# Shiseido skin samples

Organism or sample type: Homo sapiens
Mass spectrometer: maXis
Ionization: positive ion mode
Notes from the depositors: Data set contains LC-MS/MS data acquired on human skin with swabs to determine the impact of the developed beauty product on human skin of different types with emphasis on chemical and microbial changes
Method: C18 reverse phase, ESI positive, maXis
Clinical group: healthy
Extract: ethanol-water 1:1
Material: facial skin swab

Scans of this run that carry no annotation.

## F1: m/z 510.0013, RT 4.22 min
• 125.097	18.8
• 143.108	15.8
• 159.122	16.8
• 201.128	19.4
• 275.156	19.6
• 295.187	19.8
• 344.114	19.8
• 410.936	21.8
• 430.871	16.0
• 433.271	15.6
• 433.940	24.4
• 437.186	23.4
• 443.508	16.4
• 467.034	21.2
• 479.258	18.8
• 480.476	17.2
• 490.326	22.8
• 498.495	24.9
• 502.206	17.2
• 507.289	18.0
• 507.497	100.0
• 508.002	18.6

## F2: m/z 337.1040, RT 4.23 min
• 93.070	14.2
• 163.108	11.9
• 165.073	13.3
• 202.106	10.2
• 203.058	7.6
• 205.156	11.1
• 227.888	11.1
• 233.148	9.1
• 257.142	10.0
• 259.088	8.2
• 261.128	13.0
• 262.160	10.5
• 271.015	10.0
• 294.923	7.9
• 306.146	13.3
• 317.098	10.5
• 318.203	8.2
• 319.229	14.2
• 335.188	2.8
• 335.219	21.2
• 337.101	100.0

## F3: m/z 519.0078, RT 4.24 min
• 125.096	14.7
• 131.073	12.8
• 151.039	13.4
• 187.074	16.0
• 221.085	13.4
• 265.130	13.5
• 267.156	13.5
• 299.129	13.1
• 311.092	15.0
• 314.886	14.7
• 325.913	18.9
• 417.150	15.2
• 423.165	15.1
• 451.495	12.8
• 481.173	12.8
• 484.934	14.5
• 498.494	36.9
• 499.003	13.5
• 507.499	100.0
• 507.998	39.2
• 517.271	16.5
• 517.309	34.0

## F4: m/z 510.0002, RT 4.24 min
• 109.117	17.3
• 164.141	15.3
• 207.107	20.1
• 237.975	16.1
• 248.933	14.2
• 260.915	13.9
• 290.133	15.0
• 293.091	13.5
• 293.178	14.2
• 306.019	15.0
• 321.923	19.3
• 323.189	13.5
• 327.189	12.8
• 359.148	22.9
• 361.835	13.6
• 460.506	15.3
• 493.139	13.3
• 493.262	13.1
• 498.504	30.3
• 507.295	25.3
• 507.493	100.0
• 508.006	39.3

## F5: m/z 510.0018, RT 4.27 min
• 128.047	20.5
• 137.063	18.6
• 153.108	19.2
• 207.137	20.0
• 225.101	24.2
• 227.057	24.0
• 336.876	17.3
• 342.123	17.1
• 353.186	19.6
• 357.136	17.5
• 387.823	17.5
• 428.859	23.4
• 480.495	25.0
• 491.258	19.2
• 498.494	93.1
• 498.608	25.3
• 500.805	23.8
• 506.821	21.3
• 507.272	17.7
• 507.327	19.0
• 507.493	100.0
• 508.309	21.7

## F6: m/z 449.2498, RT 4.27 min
• 125.057	17.1
• 147.100	17.3
• 167.027	19.5
• 171.100	18.9
• 189.111	23.7
• 227.127	43.0
• 245.138	77.4
• 246.139	34.4
• 274.126	19.7
• 282.857	20.0
• 297.189	24.6
• 298.167	30.1
• 317.139	18.0
• 335.150	23.0
• 365.187	18.9
• 368.877	21.9
• 373.155	21.3
• 377.243	18.9
• 391.167	18.9
• 415.239	77.6
• 447.235	35.5
• 449.256	100.0

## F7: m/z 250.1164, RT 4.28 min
• 178.932	97.0
• 189.075	100.0
• 189.155	63.6
• 214.986	95.5
• 220.208	89.4
• 233.145	94.0
• 234.215	24.3

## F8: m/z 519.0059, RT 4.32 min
• 215.151	16.3
• 291.226	14.9
• 295.002	14.8
• 307.096	14.8
• 325.142	16.0
• 340.985	19.3
• 368.893	15.3
• 407.254	19.8
• 419.496	16.1
• 435.034	15.1
• 451.514	21.5
• 471.163	21.4
• 489.496	16.5
• 497.071	14.9
• 498.487	38.7
• 501.258	15.3
• 507.503	100.0
• 507.997	25.5
• 517.014	23.3
• 517.226	24.7
• 517.269	36.1
• 517.302	18.9

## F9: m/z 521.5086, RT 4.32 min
• 204.053	26.5
• 226.090	22.4
• 241.141	29.3
• 269.162	28.5
• 272.117	29.3
• 322.142	23.6
• 368.970	29.1
• 373.219	25.2
• 404.495	31.1
• 424.964	23.4
• 459.138	25.2
• 471.187	23.6
• 498.495	100.0
• 499.000	24.9
• 502.847	31.9
• 502.969	31.1
• 507.496	93.3
• 509.993	53.7
• 518.243	27.2
• 518.321	27.8
• 519.279	22.9
• 519.320	47.8

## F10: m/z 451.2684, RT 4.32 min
• 99.043	23.2
• 155.112	22.6
• 205.122	25.7
• 213.114	21.5
• 221.158	29.6
• 227.056	27.7
• 241.066	21.5
• 245.152	33.0
• 252.150	30.2
• 267.118	30.4
• 271.080	26.5
• 283.172	23.5
• 295.112	26.0
• 318.169	23.5
• 351.205	38.0
• 387.264	25.1
• 400.434	25.4
• 415.224	50.5
• 416.238	26.5
• 418.172	22.9
• 433.241	25.7
• 449.248	100.0

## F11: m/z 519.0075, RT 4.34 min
• 100.048	23.0
• 135.077	30.3
• 168.086	21.7
• 296.196	25.6
• 321.930	21.7
• 333.201	23.0
• 369.879	27.7
• 370.934	32.3
• 381.189	23.5
• 448.290	22.2
• 454.929	31.5
• 489.481	24.6
• 498.497	53.0
• 499.043	24.3
• 501.529	21.7
• 507.509	100.0
• 508.510	28.7
• 515.616	25.1
• 516.627	27.1
• 517.225	32.8
• 517.247	33.6
• 517.297	34.6

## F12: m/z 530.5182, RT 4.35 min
• 89.060	41.7
• 117.090	51.6
• 136.074	50.0
• 157.101	40.1
• 177.111	42.7
• 209.050	45.8
• 214.039	63.5
• 245.186	51.6
• 245.909	42.2
• 249.055	59.9
• 249.077	56.2
• 253.111	46.9
• 294.160	51.6
• 312.847	50.0
• 397.114	56.8
• 432.135	45.8
• 474.944	70.3
• 494.698	39.1
• 504.660	42.7
• 507.495	100.0
• 507.998	64.6
• 515.285	54.2

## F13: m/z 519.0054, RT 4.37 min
• 119.082	16.1
• 123.116	21.2
• 250.036	15.5
• 254.057	19.3
• 275.846	17.6
• 279.204	20.2
• 321.936	18.7
• 372.207	16.6
• 384.228	17.2
• 387.155	16.8
• 390.847	18.5
• 409.179	21.0
• 424.325	17.4
• 444.955	18.3
• 474.817	15.9
• 483.563	16.4
• 492.821	15.1
• 498.480	53.5
• 498.999	21.9
• 507.493	100.0
• 516.768	18.9
• 517.306	41.2

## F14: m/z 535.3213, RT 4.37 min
• 96.059	16.2
• 151.075	13.4
• 159.078	14.5
• 175.037	17.7
• 177.058	12.0
• 197.045	12.3
• 251.155	14.9
• 301.131	15.4
• 304.366	15.2
• 316.189	12.8
• 333.216	12.0
• 390.825	13.7
• 405.145	13.7
• 437.254	15.7
• 459.020	17.0
• 475.301	12.4
• 481.123	12.3
• 494.819	14.6
• 524.943	12.1
• 533.311	74.3
• 533.382	12.0
• 535.325	100.0

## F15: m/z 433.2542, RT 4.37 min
• 154.119	23.1
• 211.948	23.3
• 221.077	19.0
• 231.125	18.3
• 233.080	28.4
• 249.819	18.5
• 267.153	18.0
• 283.192	20.7
• 287.111	24.5
• 299.281	25.0
• 311.907	27.2
• 313.211	17.3
• 323.218	19.5
• 331.118	21.2
• 370.118	17.8
• 371.825	23.1
• 373.196	30.3
• 373.826	19.2
• 375.181	18.0
• 415.243	19.0
• 431.229	27.4
• 433.253	100.0

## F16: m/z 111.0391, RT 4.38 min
• 80.018	33.9
• 88.021	60.9
• 96.005	39.4
• 97.030	100.0
• 99.013	59.5
• 100.024	23.9
• 100.125	9.5

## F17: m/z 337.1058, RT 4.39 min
• 94.072	10.6
• 127.075	7.0
• 156.072	10.7
• 176.079	6.8
• 183.101	8.6
• 203.157	7.1
• 220.877	9.5
• 227.995	8.8
• 283.203	6.0
• 290.929	9.1
• 298.161	17.3
• 302.891	7.9
• 304.115	7.4
• 313.093	7.2
• 319.293	8.5
• 335.174	9.4
• 335.221	15.1
• 337.103	100.0

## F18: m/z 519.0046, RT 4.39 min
• 85.065	17.3
• 126.062	14.6
• 195.056	14.6
• 206.097	13.4
• 321.933	12.1
• 327.877	11.8
• 333.138	15.1
• 362.173	12.0
• 383.399	13.0
• 394.247	12.1
• 395.482	12.5
• 396.015	11.8
• 406.379	17.7
• 415.156	14.0
• 449.189	14.6
• 498.525	15.1
• 507.503	100.0
• 507.996	25.7
• 516.267	18.4
• 517.273	20.4
• 517.312	43.7
• 519.004	17.5

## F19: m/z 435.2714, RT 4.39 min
• 141.070	9.4
• 145.025	8.1
• 177.058	8.0
• 181.079	13.0
• 184.141	8.8
• 199.131	9.2
• 221.117	14.4
• 251.127	11.8
• 260.226	12.0
• 265.147	9.2
• 271.077	9.1
• 295.105	9.3
• 295.187	9.3
• 296.144	10.0
• 338.872	14.4
• 373.230	8.5
• 389.197	9.0
• 417.840	11.1
• 424.833	9.4
• 433.208	16.2
• 433.254	51.1
• 435.272	100.0

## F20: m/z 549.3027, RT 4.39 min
• 95.048	52.0
• 101.075	57.5
• 227.015	55.0
• 233.083	39.0
• 241.119	49.0
• 247.131	42.0
• 265.123	47.0
• 267.940	49.0
• 279.158	36.5
• 287.089	45.0
• 293.165	41.5
• 337.100	37.0
• 351.213	48.5
• 354.198	38.0
• 359.242	41.0
• 360.965	38.0
• 363.189	54.0
• 414.428	45.5
• 507.509	50.5
• 508.757	45.0
• 547.286	100.0
• 547.354	81.5

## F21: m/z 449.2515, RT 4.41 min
• 101.058	17.2
• 133.066	20.1
• 153.096	17.7
• 157.081	34.9
• 167.107	17.0
• 198.019	18.1
• 209.105	17.0
• 211.066	17.9
• 247.143	21.8
• 249.154	28.5
• 272.137	25.5
• 279.109	18.3
• 297.126	18.3
• 334.910	17.0
• 349.169	17.0
• 353.190	21.4
• 368.208	19.7
• 378.694	18.1
• 401.110	18.9
• 409.494	17.3
• 429.843	18.7
• 449.257	100.0

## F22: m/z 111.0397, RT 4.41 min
• 79.016	100.0
• 88.022	59.2
• 88.899	6.5
• 91.002	11.4

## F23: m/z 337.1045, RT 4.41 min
• 83.082	11.9
• 127.115	16.6
• 128.065	18.8
• 185.105	8.6
• 215.100	21.7
• 219.044	7.2
• 231.172	12.2
• 233.050	15.0
• 240.894	8.4
• 241.942	3.1
• 249.091	9.5
• 255.951	14.7
• 263.050	6.5
• 263.078	17.6
• 283.172	15.9
• 312.958	11.4
• 318.149	17.4
• 329.086	14.5
• 329.919	11.6
• 335.215	17.2
• 337.106	100.0

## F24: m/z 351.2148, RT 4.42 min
• 151.092	20.5
• 172.130	21.5
• 185.094	17.4
• 191.095	17.9
• 202.102	18.9
• 213.161	19.2
• 247.088	21.0
• 249.060	16.4
• 257.152	19.2
• 272.166	17.4
• 273.888	36.6
• 277.076	22.0
• 277.182	16.9
• 300.358	31.5
• 308.906	24.8
• 314.210	23.3
• 314.962	20.5
• 317.044	21.7
• 341.134	18.4
• 349.174	17.4
• 349.209	57.8
• 351.210	100.0

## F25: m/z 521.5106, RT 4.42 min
• 149.063	24.4
• 175.114	25.9
• 218.017	25.9
• 246.089	22.8
• 253.152	24.1
• 285.003	25.9
• 301.143	25.4
• 324.889	31.6
• 331.219	24.4
• 338.373	31.6
• 373.969	23.6
• 433.925	28.2
• 462.243	24.1
• 469.384	23.3
• 498.492	78.5
• 499.020	25.7
• 499.176	24.9
• 507.508	100.0
• 507.996	84.5
• 509.493	23.3
• 516.525	40.4
• 519.333	52.6

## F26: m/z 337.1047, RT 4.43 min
• 110.070	10.4
• 156.144	8.9
• 167.103	7.3
• 177.077	7.6
• 195.135	4.6
• 205.075	7.5
• 234.868	8.2
• 247.082	6.1
• 263.078	6.4
• 285.146	13.6
• 289.911	8.6
• 291.190	7.3
• 295.106	10.1
• 295.147	5.5
• 300.877	10.2
• 309.152	6.8
• 319.068	6.2
• 327.168	8.3
• 329.213	5.6
• 335.137	5.3
• 335.171	4.6
• 337.106	100.0

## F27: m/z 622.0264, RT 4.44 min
• 151.073	10.2
• 181.118	8.0
• 185.076	10.4
• 206.089	8.3
• 223.180	9.2
• 227.140	9.5
• 234.122	10.2
• 259.025	11.4
• 292.929	9.6
• 309.163	9.3
• 361.213	12.0
• 427.249	8.9
• 435.845	9.0
• 445.294	8.0
• 459.257	8.8
• 539.143	9.6
• 583.301	10.9
• 619.331	51.6
• 619.607	10.3
• 620.334	25.7
• 620.366	18.9
• 622.031	100.0

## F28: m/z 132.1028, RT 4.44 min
• 86.098	100.0
• 113.972	15.8
• 115.963	26.4
• 132.100	51.7

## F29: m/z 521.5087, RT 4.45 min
• 104.079	38.9
• 155.083	41.2
• 259.167	31.3
• 287.032	38.2
• 296.823	35.9
• 313.059	70.6
• 320.918	37.8
• 333.208	33.2
• 347.220	32.1
• 353.830	43.1
• 363.208	39.7
• 382.909	48.1
• 425.279	32.4
• 442.819	30.9
• 464.818	32.1
• 477.965	43.5
• 489.478	44.7
• 498.502	56.5
• 507.500	100.0
• 507.785	38.5
• 519.294	61.5
• 519.329	86.6

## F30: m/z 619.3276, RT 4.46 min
• 154.126	13.6
• 157.087	12.8
• 179.068	12.1
• 211.137	13.0
• 226.095	11.7
• 227.925	10.3
• 231.134	10.2
• 233.158	13.4
• 239.086	9.3
• 241.953	10.5
• 257.076	9.4
• 270.141	11.2
• 303.163	12.1
• 363.167	9.6
• 393.960	9.6
• 457.276	26.7
• 458.279	18.2
• 478.793	11.5
• 602.013	12.8
• 617.297	19.7
• 617.366	28.6
• 619.328	100.0

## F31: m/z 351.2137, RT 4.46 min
• 116.050	45.5
• 144.979	65.0
• 207.101	97.6
• 207.132	54.5
• 241.943	66.7
• 253.147	52.0
• 254.201	37.4
• 259.171	21.1
• 271.170	48.8
• 279.158	64.2
• 293.170	100.0
• 330.228	38.2
• 333.209	44.7
• 334.104	12.2
• 342.004	91.8
• 349.190	78.0
• 349.224	89.5
• 349.274	65.8
• 349.306	52.0

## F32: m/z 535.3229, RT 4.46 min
• 161.122	15.1
• 249.118	13.0
• 253.169	16.1
• 307.156	18.3
• 318.015	18.6
• 338.033	13.9
• 364.899	20.6
• 371.849	13.9
• 380.135	14.4
• 385.199	13.5
• 388.844	15.4
• 394.875	14.4
• 421.250	13.4
• 428.341	14.4
• 446.149	21.2
• 446.878	16.6
• 447.039	21.5
• 497.278	14.4
• 533.176	17.4
• 533.306	81.1
• 533.554	15.9
• 535.323	100.0

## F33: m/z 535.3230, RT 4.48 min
• 87.041	27.2
• 103.078	32.0
• 117.089	26.1
• 129.087	25.0
• 271.153	30.9
• 274.058	24.4
• 289.142	23.9
• 335.187	27.2
• 335.225	25.6
• 349.204	32.3
• 351.394	35.4
• 389.843	23.6
• 409.152	25.6
• 417.161	25.0
• 434.999	28.1
• 437.853	38.8
• 455.136	23.3
• 468.349	33.7
• 499.306	24.4
• 522.235	35.4
• 533.306	60.4
• 535.321	100.0

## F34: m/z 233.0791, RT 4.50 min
• 95.044	3.3
• 139.007	12.7
• 184.094	8.4
• 189.112	11.1
• 209.070	15.9
• 210.125	13.5
• 211.783	6.0
• 218.052	12.1
• 233.079	100.0

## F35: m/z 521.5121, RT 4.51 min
• 208.972	20.4
• 223.172	22.7
• 270.960	21.8
• 296.046	23.1
• 351.125	22.0
• 363.198	20.7
• 365.250	19.6
• 391.965	24.0
• 425.176	23.8
• 467.275	20.0
• 485.313	19.8
• 498.479	41.3
• 500.268	22.2
• 503.338	22.9
• 507.494	74.5
• 507.537	20.7
• 507.986	20.2
• 508.507	21.6
• 516.500	66.2
• 518.318	25.1
• 519.286	32.9
• 519.328	100.0

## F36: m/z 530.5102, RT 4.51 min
• 117.094	67.5
• 136.120	60.2
• 166.928	60.2
• 180.029	65.9
• 197.110	67.5
• 225.065	63.4
• 229.141	82.1
• 230.076	64.2
• 247.929	69.1
• 271.160	63.4
• 303.180	61.8
• 321.932	81.3
• 327.328	100.0
• 358.899	87.8
• 411.276	61.8
• 417.159	61.0
• 419.234	79.7
• 434.051	63.4
• 447.254	66.7
• 465.121	70.8
• 468.220	73.2
• 528.203	61.0

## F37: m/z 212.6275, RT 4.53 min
• 113.094	22.3
• 128.069	26.6
• 140.044	33.2
• 149.058	18.2
• 165.108	32.9
• 168.987	18.5
• 192.117	100.0
• 193.095	27.9
• 193.841	7.2
• 201.120	26.6
• 207.015	23.2
• 209.955	13.2
• 210.130	26.6

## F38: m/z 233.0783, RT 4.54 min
• 183.046	8.2
• 192.114	14.9
• 197.112	3.8
• 201.129	10.9
• 209.960	11.6
• 210.128	10.4
• 226.214	8.6
• 233.077	100.0

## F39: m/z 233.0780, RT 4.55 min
• 183.915	12.4
• 187.068	15.9
• 230.937	19.0
• 233.079	100.0

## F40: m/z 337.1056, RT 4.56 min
• 102.069	21.3
• 109.064	18.5
• 147.119	16.8
• 163.058	17.7
• 191.108	15.5
• 199.075	14.9
• 203.045	11.9
• 233.071	14.7
• 244.133	14.7
• 265.113	17.4
• 278.173	13.2
• 280.191	20.4
• 283.194	11.9
• 301.175	15.7
• 303.083	17.2
• 304.162	15.1
• 319.282	16.6
• 334.980	14.0
• 335.142	18.5
• 335.170	17.2
• 335.231	42.8
• 337.103	100.0

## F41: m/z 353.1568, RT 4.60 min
• 97.112	0.9
• 105.073	2.8
• 119.084	3.0
• 144.957	5.5
• 147.113	5.1
• 202.102	3.6
• 207.185	3.3
• 219.098	3.1
• 243.015	3.7
• 253.143	3.6
• 280.928	6.0
• 311.182	3.3
• 313.201	3.0
• 317.130	3.8
• 319.032	3.1
• 331.225	6.4
• 335.126	3.7
• 351.195	5.3
• 351.278	2.1
• 351.307	3.9
• 353.156	100.0

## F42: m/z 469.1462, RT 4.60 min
• 97.109	33.6
• 159.117	25.3
• 185.055	24.1
• 201.073	18.4
• 219.132	27.9
• 233.084	19.5
• 234.021	22.7
• 251.132	21.6
• 289.151	35.4
• 316.172	19.8
• 332.836	19.5
• 347.686	21.3
• 352.073	19.3
• 352.150	28.1
• 362.134	34.8
• 371.249	25.3
• 422.229	26.1
• 422.807	31.6
• 451.223	19.8
• 467.222	21.8
• 467.259	29.6
• 469.143	100.0

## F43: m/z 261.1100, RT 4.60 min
• 119.085	10.2
• 135.087	19.2
• 147.134	10.2
• 180.813	2.5
• 182.965	10.4
• 207.058	18.2
• 218.099	23.9
• 223.059	19.4
• 231.112	22.6
• 233.986	14.6
• 237.103	14.0
• 241.942	16.9
• 242.945	17.8
• 251.148	18.4
• 261.108	100.0

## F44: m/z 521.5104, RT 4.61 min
• 196.132	25.8
• 224.130	33.8
• 250.113	27.8
• 315.146	25.6
• 331.893	27.5
• 363.218	27.3
• 377.147	29.3
• 433.843	29.3
• 438.967	26.5
• 451.502	29.3
• 453.954	36.5
• 459.314	25.3
• 477.792	28.0
• 480.987	24.8
• 491.976	28.5
• 494.459	29.8
• 498.496	59.3
• 504.309	24.3
• 507.494	100.0
• 508.005	29.3
• 516.505	26.8
• 519.318	75.2

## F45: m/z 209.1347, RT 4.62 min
• 114.101	9.7
• 170.103	10.8
• 191.126	3.6
• 192.116	5.6
• 200.130	100.0
• 201.131	9.8
• 202.197	13.8
• 209.137	38.6

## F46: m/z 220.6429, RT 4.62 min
• 133.006	11.1
• 183.981	11.1
• 191.119	28.6
• 200.130	100.0
• 200.824	13.3
• 201.138	19.7
• 202.952	14.2
• 203.054	9.3
• 209.137	73.7
• 209.884	3.1
• 218.142	36.3

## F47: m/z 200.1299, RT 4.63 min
• 103.069	11.3
• 111.115	12.7
• 124.007	19.2
• 180.131	32.1
• 183.138	31.4
• 183.190	21.8
• 187.155	16.9
• 191.125	100.0
• 193.143	11.5
• 200.133	91.6

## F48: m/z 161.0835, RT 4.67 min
• 84.958	78.0
• 90.025	67.7
• 109.047	66.7
• 111.050	59.1
• 115.047	53.2
• 129.066	100.0
• 138.997	52.7
• 143.992	53.8
• 144.067	10.8
• 145.080	39.3
• 161.084	52.7

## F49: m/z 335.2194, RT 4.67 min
• 89.059	6.0
• 139.109	4.0
• 145.100	4.2
• 202.989	7.1
• 282.848	5.4
• 289.009	3.2
• 315.171	1.2
• 317.206	3.0
• 319.113	2.3
• 321.226	2.3
• 323.113	4.1
• 333.219	7.6
• 335.217	100.0

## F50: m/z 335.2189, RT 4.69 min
• 181.053	9.1
• 221.076	6.9
• 223.101	14.6
• 238.003	8.6
• 259.198	10.4
• 268.159	4.5
• 273.224	8.8
• 283.981	7.7
• 287.192	6.4
• 297.079	11.8
• 299.236	7.1
• 300.888	6.7
• 320.155	9.8
• 323.195	6.5
• 333.209	15.5
• 335.221	100.0

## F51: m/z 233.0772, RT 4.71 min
• 187.911	17.2
• 198.121	4.0
• 200.135	25.6
• 225.121	9.4
• 231.053	10.9
• 233.076	100.0

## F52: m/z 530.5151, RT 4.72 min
• 95.014	55.0
• 101.068	69.4
• 112.066	63.7
• 147.117	64.4
• 198.119	66.3
• 222.146	62.5
• 233.114	55.0
• 237.178	55.0
• 241.117	53.1
• 252.119	55.6
• 265.083	66.3
• 280.038	58.8
• 289.183	65.6
• 339.973	61.2
• 386.475	89.4
• 398.268	100.0
• 404.155	67.5
• 415.217	62.5
• 419.978	59.4
• 482.854	51.9
• 483.387	57.5
• 496.425	53.1

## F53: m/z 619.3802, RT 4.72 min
• 103.074	34.4
• 117.091	37.0
• 165.090	34.0
• 167.207	38.9
• 287.125	37.8
• 313.036	39.3
• 333.210	54.6
• 370.115	40.1
• 397.148	37.0
• 397.226	100.0
• 400.376	45.4
• 436.848	44.7
• 439.334	35.5
• 446.294	43.9
• 448.856	37.4
• 468.826	43.1
• 523.684	45.4
• 573.238	34.7
• 600.950	33.6
• 617.343	55.7
• 617.381	68.3
• 619.375	96.2

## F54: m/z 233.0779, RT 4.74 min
• 86.974	11.0
• 171.142	16.2
• 203.998	8.2
• 205.109	15.7
• 206.984	10.6
• 213.965	11.7
• 214.113	13.1
• 214.982	9.2
• 215.115	13.0
• 218.944	13.0
• 223.125	13.0
• 229.070	12.6
• 233.078	100.0

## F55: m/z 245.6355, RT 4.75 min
• 95.089	71.5
• 159.113	17.1
• 166.928	38.0
• 172.997	43.7
• 178.892	73.4
• 201.041	100.0
• 205.111	84.8
• 205.932	56.3
• 217.097	66.5
• 218.147	36.7
• 222.008	20.3
• 223.122	92.4
• 229.079	39.9
• 240.024	62.0
• 240.089	9.5
• 243.133	59.5
• 244.124	24.7

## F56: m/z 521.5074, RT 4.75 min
• 133.084	17.9
• 143.105	28.4
• 156.060	22.7
• 184.065	20.0
• 228.098	20.0
• 352.254	19.3
• 406.160	17.5
• 412.829	31.1
• 440.877	26.7
• 451.765	22.7
• 457.928	20.0
• 464.173	17.5
• 480.521	21.5
• 487.758	17.7
• 507.494	85.4
• 508.018	23.1
• 509.027	18.2
• 511.015	17.5
• 516.481	27.5
• 516.509	19.3
• 519.225	24.7
• 519.326	100.0

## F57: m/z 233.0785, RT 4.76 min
• 125.056	10.8
• 181.088	12.9
• 181.974	11.4
• 188.148	10.0
• 194.008	11.4
• 215.987	7.2
• 233.078	100.0

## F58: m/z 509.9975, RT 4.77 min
• 121.093	20.8
• 137.057	19.4
• 166.093	20.1
• 177.088	23.8
• 188.123	19.4
• 193.127	21.8
• 201.108	19.4
• 279.122	26.7
• 291.894	24.0
• 310.151	19.4
• 365.131	20.1
• 365.197	20.3
• 399.360	25.5
• 407.408	26.2
• 410.952	20.1
• 433.908	19.6
• 442.164	28.4
• 458.961	20.3
• 487.326	18.6
• 498.506	82.6
• 507.502	100.0
• 507.997	20.6

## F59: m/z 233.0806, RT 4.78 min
• 133.067	7.0
• 146.021	7.3
• 150.043	13.1
• 160.067	5.9
• 167.025	5.2
• 175.043	6.5
• 183.056	1.7
• 201.092	8.0
• 207.045	7.7
• 210.072	10.0
• 213.088	6.0
• 215.055	9.6
• 216.036	6.7
• 220.102	8.6
• 222.077	4.5
• 224.114	4.3
• 229.083	7.4
• 231.048	7.9
• 233.078	100.0

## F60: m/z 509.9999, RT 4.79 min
• 99.045	30.4
• 123.041	35.4
• 144.076	30.4
• 155.109	27.8
• 247.936	25.8
• 311.200	33.9
• 327.156	32.2
• 339.972	30.7
• 343.128	30.4
• 367.409	31.9
• 404.493	25.5
• 421.238	26.4
• 431.962	28.4
• 452.805	29.0
• 452.944	28.7
• 463.204	26.1
• 464.843	33.0
• 480.487	52.4
• 498.489	83.5
• 507.497	100.0
• 507.999	38.8
• 508.291	33.3
